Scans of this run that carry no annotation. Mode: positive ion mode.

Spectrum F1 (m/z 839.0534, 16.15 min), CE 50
274.5253 17.7; 129.1025 21.1
120.0811 55.9; 110.0713 100.0

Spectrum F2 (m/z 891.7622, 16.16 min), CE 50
813.4381 70.5; 768.4666 44.8
767.4517 76.8; 654.3605 100.0
578.3002 51.4; 447.6404 45.0

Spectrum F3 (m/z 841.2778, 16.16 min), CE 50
820.4840 32.0; 772.4224 27.2
768.4422 48.2; 767.4411 100.0
750.4303 26.4; 749.4431 35.6
656.3653 30.9; 655.3607 44.9
654.3580 90.4; 637.3372 27.5
553.3102 53.2; 538.2241 43.3
524.2482 28.8; 467.1905 27.9

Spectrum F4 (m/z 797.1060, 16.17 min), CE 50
768.4584 24.5; 767.4418 78.4
750.4346 29.0; 749.4446 29.7
693.3853 30.2; 655.3636 30.0
654.3599 100.0; 637.3266 27.4
629.3289 27.2; 553.3082 46.4
497.2127 32.8; 467.1901 44.0
466.2735 29.7; 400.1661 28.1

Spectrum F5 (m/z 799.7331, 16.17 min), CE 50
795.0178 100.0; 767.4318 98.4

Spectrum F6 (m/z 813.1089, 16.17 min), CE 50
639.6072 100.0

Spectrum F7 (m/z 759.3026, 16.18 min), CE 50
553.3162 100.0; 524.2524 97.7
483.7867 82.1

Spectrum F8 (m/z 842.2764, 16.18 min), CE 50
773.9222 37.5; 767.4410 87.9
657.8538 37.0; 654.3591 100.0
629.6431 41.1; 577.3381 39.6
516.2952 33.0

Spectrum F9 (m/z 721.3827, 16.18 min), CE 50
677.9642 92.7; 654.3679 100.0

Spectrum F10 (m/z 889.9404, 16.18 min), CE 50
839.4424 57.5; 820.4889 63.4
813.4431 43.0; 768.4421 42.4
767.4396 80.7; 749.4525 50.3
705.4023 35.2; 682.3703 37.9
654.3606 100.0; 553.3047 58.2
546.2548 37.3; 538.2328 56.3
524.2497 58.9; 466.2763 49.9

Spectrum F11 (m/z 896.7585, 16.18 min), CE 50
767.4446 62.5; 654.3615 100.0
599.3243 49.5; 524.2574 43.6

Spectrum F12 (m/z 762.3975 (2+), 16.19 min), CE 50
786.7854 59.9; 663.1346 68.3
454.2275 64.8; 354.7679 58.8
228.4255 100.0

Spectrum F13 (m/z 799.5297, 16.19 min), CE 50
796.2672 81.8; 749.4732 63.8
654.3615 100.0; 636.8551 67.6
554.2910 51.8

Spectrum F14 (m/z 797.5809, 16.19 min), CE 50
791.4111 29.3; 787.7958 31.3
769.4417 31.0; 768.4478 37.2
767.4370 100.0; 750.4357 27.3
749.4443 38.1; 655.3721 28.1
654.3594 85.1; 637.3304 28.5
619.3405 28.5; 553.3118 46.9
538.2273 31.5; 400.1617 24.1

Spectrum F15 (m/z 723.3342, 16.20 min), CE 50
596.3579 100.0

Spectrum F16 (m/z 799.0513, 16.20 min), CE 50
654.3635 100.0; 553.3102 64.4
524.2569 48.2

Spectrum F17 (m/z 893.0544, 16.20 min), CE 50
772.4225 87.9; 767.4420 100.0
738.6320 60.0; 621.3113 55.6
553.3167 88.7; 445.2090 59.9

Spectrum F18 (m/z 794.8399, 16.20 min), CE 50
462.8495 53.0; 414.3764 54.9
392.9911 57.0; 356.3454 66.8
152.9701 49.8; 126.1080 51.7
110.0711 100.0

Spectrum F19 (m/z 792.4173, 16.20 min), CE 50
537.1752 58.2; 244.3929 64.2
228.4235 65.7; 162.2316 59.1
157.5757 56.9; 117.9367 57.6
110.0715 100.0; 94.3184 67.2
87.2702 66.8

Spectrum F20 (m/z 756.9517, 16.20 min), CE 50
749.4446 62.9; 737.4186 49.6
726.3881 43.3; 705.2755 36.9
693.3787 43.6; 682.0739 37.2
654.3593 100.0; 515.2697 34.3
497.2095 50.5; 471.2653 38.3
467.1820 41.1

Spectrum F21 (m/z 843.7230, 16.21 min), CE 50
820.2629 39.9; 768.4435 38.9
767.4497 74.5; 674.3805 42.7
654.3588 100.0; 563.2808 32.9

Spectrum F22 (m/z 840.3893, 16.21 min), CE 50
820.4880 44.6; 767.4430 100.0
654.3551 57.8; 629.3302 38.8
592.6191 36.8

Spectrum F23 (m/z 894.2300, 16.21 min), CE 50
767.4471 100.0; 764.0626 81.7
657.0031 71.5; 621.3187 74.9

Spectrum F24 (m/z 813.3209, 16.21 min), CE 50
805.4922 86.5; 799.9633 95.8
771.4560 94.0; 652.2815 88.3
628.0333 100.0; 608.2709 81.9
550.0295 90.9; 548.6329 91.4
514.8782 92.5; 480.2629 80.1
476.0833 82.5

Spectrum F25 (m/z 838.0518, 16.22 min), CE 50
505.8946 32.7; 300.9172 32.4
145.1566 29.4; 129.1028 30.1
120.0808 41.6; 110.0714 100.0

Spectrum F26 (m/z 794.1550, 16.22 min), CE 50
440.5876 66.6; 385.0671 72.7
378.5204 64.9; 152.4532 64.9
110.0715 100.0; 97.4097 77.4

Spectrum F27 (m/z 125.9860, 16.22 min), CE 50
108.3556 48.3; 108.0446 100.0
104.9374 52.0; 84.9597 97.4
83.6264 61.3; 77.3416 51.7
71.7687 59.1; 64.1219 52.6
50.5667 47.5

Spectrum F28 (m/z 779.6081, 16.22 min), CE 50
776.9075 100.0; 754.4722 60.9
738.2811 69.3; 721.1893 69.9
656.3394 77.1; 637.9702 72.6
619.0670 63.2; 609.0841 67.2
589.3655 61.7; 487.8984 69.6
477.2033 76.9

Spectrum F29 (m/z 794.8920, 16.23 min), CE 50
438.0295 64.8; 337.7571 62.2
291.0002 65.5; 225.2828 59.1
174.1781 64.0; 141.9594 64.8
110.0716 100.0

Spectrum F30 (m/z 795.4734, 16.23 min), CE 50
586.2683 34.6; 275.9336 32.6
128.0192 30.1; 110.0715 100.0
86.0967 43.5; 84.0810 79.3

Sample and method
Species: Homo sapiens (uninfected)
Instrument: Thermo Orbitrap Exploris 240
This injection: treatment: vehicle (DMSO); material: red blood cells; time: 8 h; health: uninfected; chromatography: HILIC; Atlantis Premier BEH Z-HILIC (100 x 2.1mm, 1.7um)
Title: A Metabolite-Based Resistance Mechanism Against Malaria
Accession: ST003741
